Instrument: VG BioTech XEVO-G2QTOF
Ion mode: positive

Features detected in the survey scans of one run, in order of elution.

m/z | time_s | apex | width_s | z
451.251 | 276 | 8.1e2 | 1 | -
1209.504 | 276 | 7.7e2 | 2 | -
594.288 | 276 | 1.4e3 | 1 | -
1247.530 | 276 | 6.9e2 | 1 | 1
1222.035 | 276 | 6.2e2 | 1 | 2
430.206 | 276 | 6.2e2 | 1 | -
1213.029 | 276 | 1.4e3 | 2 | -
594.273 | 276 | 6.3e2 | 1 | -
272.641 | 276 | 1.2e3 | 3 | -
612.304 | 276 | 1.1e3 | 1 | -
1219.567 | 276 | 7.0e2 | 1 | -
1222.565 | 276 | 6.4e2 | 1 | -
208.116 | 276 | 6.1e2 | 4 | -
448.227 | 276 | 6.1e2 | 1 | -
1199.559 | 276 | 5.9e2 | 2 | -
1249.567 | 276 | 5.9e2 | 1 | -
1203.048 | 276 | 5.8e2 | 2 | -
1214.548 | 276 | 5.8e2 | 2 | -
1234.566 | 276 | 9.4e2 | 2 | -
265.158 | 276 | 7.6e2 | 1 | -
125.060 | 276 | 6.9e2 | 4 | -
1210.525 | 276 | 5.7e2 | 3 | -
1213.066 | 276 | 1.2e3 | 2 | -
1176.491 | 276 | 8.7e2 | 1 | -
439.209 | 276 | 6.6e2 | 1 | -
622.279 | 277 | 9.3e2 | 0 | -
439.192 | 277 | 5.9e2 | 1 | -
1128.554 | 277 | 1.6e3 | 2 | 1
1219.596 | 277 | 9.2e2 | 1 | -
1204.531 | 277 | 8.4e2 | 1 | 2
920.931 | 277 | 5.5e2 | 1 | -
283.171 | 277 | 1.1e3 | 1 | -
1214.039 | 277 | 8.4e2 | 1 | -
295.637 | 277 | 6.9e2 | 1 | -
1030.512 | 277 | 6.8e2 | 2 | -
993.509 | 277 | 6.0e2 | 3 | -
1176.460 | 277 | 1.2e3 | 2 | -
1200.572 | 277 | 5.6e2 | 2 | -
287.139 | 277 | 1.2e3 | 2 | 2
609.223 | 277 | 8.8e2 | 2 | -
1177.495 | 277 | 7.9e2 | 1 | -
217.122 | 277 | 7.1e2 | 3 | -
1203.549 | 277 | 6.7e2 | 1 | 2
1219.540 | 277 | 6.1e2 | 2 | -
1204.029 | 277 | 7.8e2 | 1 | -
125.096 | 277 | 7.1e2 | 3 | -
911.929 | 277 | 7.0e2 | 2 | 2
451.247 | 277 | 5.7e2 | 1 | -
1128.571 | 277 | 1.2e3 | 1 | -
574.266 | 277 | 1.1e3 | 1 | 1
992.450 | 277 | 9.6e2 | 1 | -
1214.055 | 277 | 9.2e2 | 1 | -
433.240 | 277 | 7.2e2 | 2 | -
1219.578 | 277 | 6.8e2 | 2 | -
1075.555 | 277 | 5.7e2 | 1 | -
295.643 | 277 | 9.6e2 | 3 | -
1110.548 | 277 | 7.6e2 | 2 | -
994.022 | 277 | 6.4e2 | 2 | -
1204.545 | 277 | 1.0e3 | 1 | 1
1075.522 | 277 | 9.8e2 | 1 | -
622.261 | 277 | 8.5e2 | 3 | -
1126.539 | 277 | 6.9e2 | 2 | -
1204.069 | 277 | 6.5e2 | 2 | -
642.284 | 278 | 1.1e3 | 1 | -
1128.530 | 278 | 6.0e2 | 2 | -
268.627 | 278 | 5.9e2 | 1 | -
217.085 | 278 | 5.4e2 | 1 | -
992.432 | 278 | 1.9e3 | 2 | -
622.271 | 278 | 1.2e3 | 1 | -
616.301 | 278 | 5.9e2 | 1 | -
1197.564 | 278 | 1.2e3 | 1 | 1
1090.536 | 278 | 8.8e2 | 1 | -
1076.540 | 278 | 7.4e2 | 1 | -
467.246 | 278 | 6.1e2 | 1 | -
636.308 | 278 | 5.8e2 | 2 | -
642.295 | 278 | 1.1e3 | 1 | -
622.282 | 278 | 8.5e2 | 1 | -
567.249 | 278 | 6.2e2 | 1 | -
595.318 | 278 | 1.1e3 | 1 | -
1089.518 | 278 | 8.0e2 | 1 | -
993.440 | 278 | 7.9e2 | 2 | -
810.351 | 278 | 7.3e2 | 1 | -
1072.521 | 278 | 5.7e2 | 1 | -
438.193 | 279 | 1.2e3 | 1 | -
534.809 | 279 | 1.0e3 | 1 | 1
1090.518 | 279 | 9.5e2 | 2 | 1
485.253 | 279 | 8.3e2 | 1 | -
554.260 | 279 | 8.3e2 | 3 | 1
434.236 | 279 | 6.1e2 | 2 | -
1090.552 | 279 | 6.0e2 | 1 | -
1089.530 | 279 | 7.3e2 | 2 | -
606.365 | 279 | 7.0e2 | 1 | -
438.202 | 279 | 7.8e2 | 1 | -
1076.523 | 279 | 6.1e2 | 1 | -
119.085 | 279 | 8.1e2 | 3 | -
287.135 | 279 | 7.5e2 | 1 | -
608.229 | 279 | 6.9e2 | 2 | -
217.080 | 279 | 6.2e2 | 4 | -
1067.506 | 279 | 5.7e2 | 1 | -
122.026 | 279 | 5.4e2 | 1 | -
948.486 | 279 | 1.8e3 | 2 | -
444.318 | 279 | 1.1e3 | 3 | -
569.350 | 279 | 7.2e2 | 1 | -
534.803 | 279 | 9.0e2 | 1 | 2
636.300 | 279 | 6.8e2 | 2 | -
389.283 | 279 | 9.8e2 | 3 | -
626.276 | 279 | 7.2e2 | 1 | -
578.294 | 279 | 6.2e2 | 2 | -
577.304 | 279 | 1.8e3 | 2 | -
606.373 | 280 | 1.4e3 | 2 | 1
505.204 | 280 | 1.2e3 | 2 | -
949.483 | 280 | 7.9e2 | 1 | -
606.383 | 280 | 7.8e2 | 1 | 1
583.224 | 280 | 7.0e2 | 2 | -
767.414 | 280 | 1.0e3 | 4 | 1
330.249 | 280 | 9.0e2 | 2 | -
193.159 | 280 | 8.5e2 | 3 | -
641.289 | 280 | 8.0e2 | 1 | -
312.239 | 280 | 6.1e2 | 1 | -
948.466 | 280 | 1.0e3 | 1 | -
325.113 | 280 | 1.4e3 | 4 | -
571.310 | 280 | 7.4e2 | 3 | -
929.478 | 280 | 6.1e2 | 1 | -
323.259 | 280 | 9.2e2 | 3 | 1
767.437 | 280 | 5.7e2 | 1 | -
271.207 | 280 | 6.4e2 | 3 | -
1192.521 | 280 | 6.3e2 | 1 | -
625.303 | 280 | 6.0e2 | 3 | -
173.153 | 280 | 5.5e2 | 2 | -
553.301 | 281 | 1.2e3 | 2 | 1
460.313 | 281 | 1.1e3 | 3 | -
251.180 | 281 | 1.0e3 | 2 | -
929.434 | 281 | 9.5e2 | 3 | -
783.419 | 281 | 1.5e3 | 3 | 1
621.365 | 281 | 1.3e3 | 2 | 1
287.237 | 281 | 1.1e3 | 2 | -
1408.695 | 281 | 6.1e2 | 1 | 1
767.379 | 281 | 5.6e2 | 2 | -
299.238 | 281 | 1.4e3 | 3 | -
461.237 | 281 | 1.1e3 | 2 | -
487.272 | 281 | 1.0e3 | 3 | -
291.213 | 281 | 6.4e2 | 3 | -
751.368 | 281 | 5.6e2 | 2 | 1
603.347 | 281 | 1.7e3 | 2 | 1
139.075 | 281 | 1.4e3 | 4 | 1
305.247 | 281 | 1.4e3 | 3 | -
339.111 | 281 | 1.4e3 | 2 | -
585.346 | 281 | 1.2e3 | 3 | -
487.260 | 281 | 9.9e2 | 2 | -
167.070 | 281 | 9.1e2 | 3 | -
535.295 | 281 | 5.8e2 | 3 | -
487.279 | 281 | 6.6e2 | 3 | -
533.222 | 282 | 1.4e3 | 3 | -
624.302 | 282 | 9.0e2 | 3 | -
740.323 | 282 | 1.6e3 | 2 | -
1321.544 | 282 | 5.9e2 | 2 | -
552.235 | 283 | 1.6e3 | 2 | -
407.260 | 283 | 1.1e3 | 2 | 1
351.157 | 283 | 1.0e3 | 4 | -
533.235 | 283 | 9.7e2 | 1 | 1
303.231 | 283 | 9.0e2 | 5 | -
572.276 | 283 | 7.9e2 | 1 | -
123.080 | 283 | 6.9e2 | 3 | -
435.255 | 283 | 5.9e2 | 2 | -
1321.592 | 283 | 5.6e2 | 1 | 1
534.226 | 283 | 5.5e2 | 3 | -
365.143 | 283 | 6.0e2 | 3 | -
425.303 | 283 | 8.8e2 | 1 | -
207.064 | 283 | 7.3e2 | 4 | -
328.155 | 283 | 6.9e2 | 2 | -
1064.497 | 283 | 6.2e2 | 1 | -
359.157 | 283 | 9.0e2 | 1 | -
549.224 | 283 | 7.5e2 | 3 | -
125.095 | 283 | 1.0e3 | 4 | -
320.157 | 283 | 6.5e2 | 2 | -
626.302 | 283 | 5.8e2 | 4 | -
591.280 | 283 | 1.2e3 | 1 | -
407.286 | 283 | 1.0e3 | 1 | -
337.165 | 283 | 7.7e2 | 1 | -
553.241 | 283 | 6.1e2 | 4 | -
603.340 | 283 | 6.0e2 | 1 | -
1193.534 | 284 | 1.2e3 | 2 | 1
1064.480 | 284 | 9.9e2 | 1 | -
721.323 | 284 | 8.8e2 | 1 | -
350.651 | 284 | 1.1e3 | 2 | -
404.181 | 284 | 7.2e2 | 3 | -
549.218 | 284 | 6.9e2 | 2 | 1
569.238 | 284 | 6.2e2 | 3 | -
1096.470 | 284 | 1.1e3 | 2 | -
479.191 | 284 | 8.1e2 | 3 | -
1337.544 | 284 | 6.5e2 | 1 | -
359.153 | 284 | 6.4e2 | 1 | -
720.325 | 284 | 1.9e3 | 1 | -
610.306 | 284 | 1.2e3 | 1 | -
606.286 | 284 | 9.3e2 | 1 | -
503.266 | 284 | 1.3e3 | 4 | 1
1064.493 | 284 | 1.1e3 | 0 | -
337.162 | 284 | 8.7e2 | 2 | -
756.312 | 284 | 8.3e2 | 1 | 1
1098.492 | 284 | 6.4e2 | 1 | -
459.213 | 284 | 1.7e3 | 4 | -
568.242 | 284 | 1.2e3 | 2 | -
740.322 | 284 | 7.4e2 | 1 | -
231.053 | 284 | 5.7e2 | 2 | -
642.281 | 284 | 1.3e3 | 3 | -
441.201 | 284 | 1.2e3 | 2 | -
1210.557 | 284 | 5.7e2 | 2 | -
328.151 | 284 | 5.6e2 | 1 | -
756.341 | 284 | 1.6e3 | 1 | -
594.307 | 284 | 5.6e2 | 1 | -
1097.462 | 284 | 5.5e2 | 1 | 1
951.370 | 285 | 6.4e2 | 2 | -
1064.481 | 285 | 1.2e3 | 2 | -
351.163 | 285 | 7.7e2 | 1 | -
721.327 | 285 | 6.9e2 | 1 | -
590.261 | 285 | 1.1e3 | 1 | -
951.358 | 285 | 5.7e2 | 2 | 1
913.400 | 285 | 1.3e3 | 1 | -
913.408 | 285 | 1.3e3 | 2 | -
173.132 | 285 | 9.7e2 | 3 | -
1067.517 | 285 | 8.5e2 | 2 | -
149.132 | 285 | 8.2e2 | 3 | -
593.288 | 285 | 9.0e2 | 2 | -
329.242 | 285 | 8.8e2 | 1 | -
231.049 | 285 | 6.4e2 | 2 | -
1151.522 | 286 | 1.5e3 | 1 | -
567.230 | 286 | 1.3e3 | 1 | -
1080.481 | 286 | 1.0e3 | 1 | 1
723.364 | 286 | 5.8e2 | 2 | -
407.298 | 286 | 1.1e3 | 1 | -
594.301 | 286 | 9.4e2 | 2 | -
1067.498 | 286 | 8.5e2 | 1 | -
783.379 | 286 | 8.0e2 | 2 | -
605.368 | 286 | 6.8e2 | 2 | -
989.492 | 286 | 1.6e3 | 3 | 1
329.247 | 286 | 1.2e3 | 3 | -
739.324 | 286 | 1.0e3 | 1 | -
441.211 | 286 | 6.6e2 | 1 | -
441.195 | 286 | 5.6e2 | 1 | -
404.176 | 286 | 5.5e2 | 1 | -
367.125 | 286 | 5.5e2 | 1 | -
207.066 | 286 | 5.4e2 | 1 | -
443.314 | 286 | 1.1e3 | 2 | -
453.263 | 286 | 8.3e2 | 1 | 1
405.287 | 286 | 6.5e2 | 1 | -
1152.527 | 286 | 1.2e3 | 2 | 1
442.309 | 286 | 6.4e2 | 1 | -
989.463 | 286 | 5.7e2 | 1 | -
569.247 | 286 | 8.2e2 | 1 | -
551.252 | 286 | 6.2e2 | 1 | -
593.298 | 286 | 1.9e3 | 2 | -
739.335 | 286 | 1.0e3 | 2 | -
626.279 | 286 | 8.6e2 | 2 | -
551.225 | 286 | 7.0e2 | 2 | -
426.308 | 286 | 6.6e2 | 2 | -
769.330 | 286 | 5.9e2 | 2 | -
205.070 | 287 | 9.3e2 | 4 | -
439.283 | 287 | 7.8e2 | 1 | -
407.293 | 287 | 1.6e3 | 3 | -
501.227 | 287 | 9.5e2 | 1 | -
187.059 | 287 | 8.9e2 | 2 | -
1227.612 | 287 | 6.6e2 | 1 | -
572.273 | 287 | 6.4e2 | 1 | -
443.309 | 287 | 1.1e3 | 1 | -
487.269 | 287 | 8.8e2 | 3 | -
311.237 | 287 | 7.7e2 | 2 | -
170.088 | 287 | 6.0e2 | 5 | -
783.375 | 287 | 5.9e2 | 1 | -
471.275 | 287 | 1.4e3 | 2 | -
195.064 | 287 | 8.9e2 | 3 | -
503.259 | 287 | 7.3e2 | 1 | -
593.295 | 287 | 1.8e3 | 3 | 1
626.291 | 287 | 1.7e3 | 2 | -
569.242 | 287 | 9.6e2 | 2 | -
404.186 | 287 | 7.3e2 | 2 | -
489.285 | 287 | 6.7e2 | 2 | -
621.365 | 287 | 1.6e3 | 3 | -
422.199 | 287 | 1.3e3 | 1 | 1
755.317 | 287 | 1.0e3 | 1 | -
253.195 | 287 | 6.4e2 | 2 | -
1095.589 | 287 | 6.1e2 | 1 | -
173.134 | 287 | 5.9e2 | 1 | -
572.267 | 287 | 8.3e2 | 3 | -
187.096 | 287 | 7.3e2 | 2 | -
453.263 | 288 | 1.0e3 | 2 | -
719.324 | 288 | 5.8e2 | 2 | 1
570.254 | 288 | 5.8e2 | 2 | -
574.280 | 288 | 5.6e2 | 1 | -
1066.511 | 288 | 6.3e2 | 1 | -
151.075 | 288 | 5.9e2 | 3 | -
215.128 | 288 | 1.3e3 | 2 | -
197.115 | 288 | 7.0e2 | 1 | -
1248.656 | 288 | 6.3e2 | 1 | -
123.116 | 288 | 5.6e2 | 2 | -
247.169 | 288 | 7.7e2 | 2 | -
395.331 | 288 | 7.5e2 | 2 | -
325.111 | 288 | 6.1e2 | 2 | -
567.240 | 288 | 5.5e2 | 1 | -
626.285 | 288 | 1.8e3 | 1 | -
639.373 | 288 | 8.8e2 | 3 | -
594.303 | 288 | 6.8e2 | 1 | -
269.190 | 288 | 6.7e2 | 2 | -
151.110 | 288 | 6.0e2 | 1 | -
738.345 | 288 | 1.0e3 | 1 | -
755.327 | 288 | 5.5e2 | 1 | -
627.284 | 288 | 7.1e2 | 1 | -
721.336 | 289 | 9.1e2 | 3 | -
255.208 | 289 | 7.7e2 | 2 | -
1081.505 | 289 | 5.5e2 | 1 | 1
1263.650 | 289 | 7.8e2 | 2 | -
1081.476 | 289 | 6.6e2 | 1 | -
721.323 | 289 | 6.1e2 | 1 | -
329.245 | 289 | 6.0e2 | 1 | -
588.262 | 289 | 1.5e3 | 3 | -
726.302 | 289 | 1.0e3 | 2 | -
281.154 | 289 | 7.1e2 | 1 | -
1000.450 | 289 | 5.9e2 | 2 | 1
122.026 | 289 | 9.0e2 | 3 | -
612.329 | 289 | 8.4e2 | 1 | -
969.463 | 289 | 5.6e2 | 2 | 1
1262.646 | 289 | 8.4e2 | 3 | -
987.491 | 289 | 6.8e2 | 1 | -
570.243 | 289 | 6.3e2 | 4 | -
593.308 | 289 | 8.4e2 | 1 | -
570.254 | 289 | 8.3e2 | 2 | 1
255.213 | 289 | 6.4e2 | 2 | -
420.184 | 290 | 1.5e3 | 3 | -
210.160 | 290 | 5.6e2 | 1 | -
627.295 | 290 | 8.7e2 | 1 | -
281.148 | 290 | 5.4e2 | 1 | -
551.226 | 290 | 6.2e2 | 1 | -
453.255 | 290 | 6.1e2 | 1 | -
987.477 | 290 | 7.5e2 | 3 | -
325.110 | 290 | 6.4e2 | 2 | -
738.330 | 290 | 7.9e2 | 2 | -
137.093 | 290 | 5.9e2 | 1 | -
545.236 | 290 | 1.0e3 | 2 | -
621.356 | 290 | 9.0e2 | 1 | 1
1080.483 | 290 | 1.7e3 | 3 | 1
754.334 | 290 | 5.9e2 | 2 | -
753.344 | 290 | 7.7e2 | 1 | -
423.197 | 291 | 7.0e2 | 1 | -
457.293 | 291 | 6.3e2 | 1 | -
403.177 | 291 | 6.3e2 | 3 | -
460.316 | 291 | 5.9e2 | 0 | -
612.319 | 291 | 6.2e2 | 1 | -
503.267 | 291 | 5.8e2 | 1 | -
604.362 | 291 | 9.4e2 | 1 | -
725.316 | 291 | 9.1e2 | 1 | -
621.353 | 291 | 9.1e2 | 1 | -
309.224 | 291 | 7.2e2 | 1 | -
406.283 | 291 | 7.2e2 | 1 | -
622.372 | 291 | 6.1e2 | 2 | 1
565.207 | 291 | 6.0e2 | 2 | -
740.352 | 291 | 8.1e2 | 3 | -
585.343 | 291 | 7.6e2 | 2 | -
442.301 | 291 | 1.4e3 | 3 | 1
345.242 | 291 | 1.2e3 | 2 | -
441.207 | 291 | 1.2e3 | 1 | -
604.356 | 291 | 1.1e3 | 1 | -
626.295 | 291 | 1.1e3 | 1 | -
551.236 | 291 | 6.8e2 | 2 | -
158.961 | 291 | 6.0e2 | 5 | -
1066.504 | 291 | 1.7e3 | 1 | -
406.277 | 291 | 7.4e2 | 2 | -
481.211 | 291 | 5.5e2 | 1 | -
192.146 | 291 | 1.7e3 | 3 | -
588.247 | 291 | 7.1e2 | 0 | -
575.285 | 291 | 6.1e2 | 2 | -
328.238 | 291 | 5.8e2 | 1 | -
299.236 | 291 | 5.6e2 | 1 | -
137.096 | 291 | 9.0e2 | 3 | -
788.298 | 291 | 6.0e2 | 2 | -
213.172 | 291 | 5.8e2 | 1 | -
594.315 | 291 | 1.1e3 | 1 | -
309.222 | 291 | 7.8e2 | 1 | -
787.289 | 291 | 6.4e2 | 1 | -
1070.502 | 292 | 7.4e2 | 3 | -
1082.491 | 292 | 1.6e3 | 1 | -
457.293 | 292 | 8.1e2 | 2 | -
753.344 | 292 | 5.5e2 | 1 | -
339.111 | 292 | 8.6e2 | 1 | -
432.220 | 292 | 7.8e2 | 1 | -
462.226 | 292 | 7.1e2 | 1 | -
721.347 | 292 | 5.4e2 | 3 | -
1066.496 | 292 | 1.3e3 | 2 | 1
1070.539 | 292 | 1.2e3 | 2 | -
970.340 | 292 | 6.1e2 | 1 | -
551.231 | 292 | 5.7e2 | 1 | -
176.151 | 292 | 1.6e3 | 3 | -
498.184 | 292 | 1.4e3 | 3 | -
505.285 | 292 | 1.3e3 | 4 | -
915.424 | 292 | 1.2e3 | 2 | 1
213.176 | 292 | 9.4e2 | 2 | -
120.088 | 292 | 6.5e2 | 2 | -
481.202 | 292 | 7.8e2 | 2 | -
1064.477 | 292 | 6.6e2 | 1 | -
441.211 | 292 | 1.9e3 | 3 | -
498.171 | 292 | 1.3e3 | 1 | -
1048.495 | 292 | 5.5e2 | 1 | -
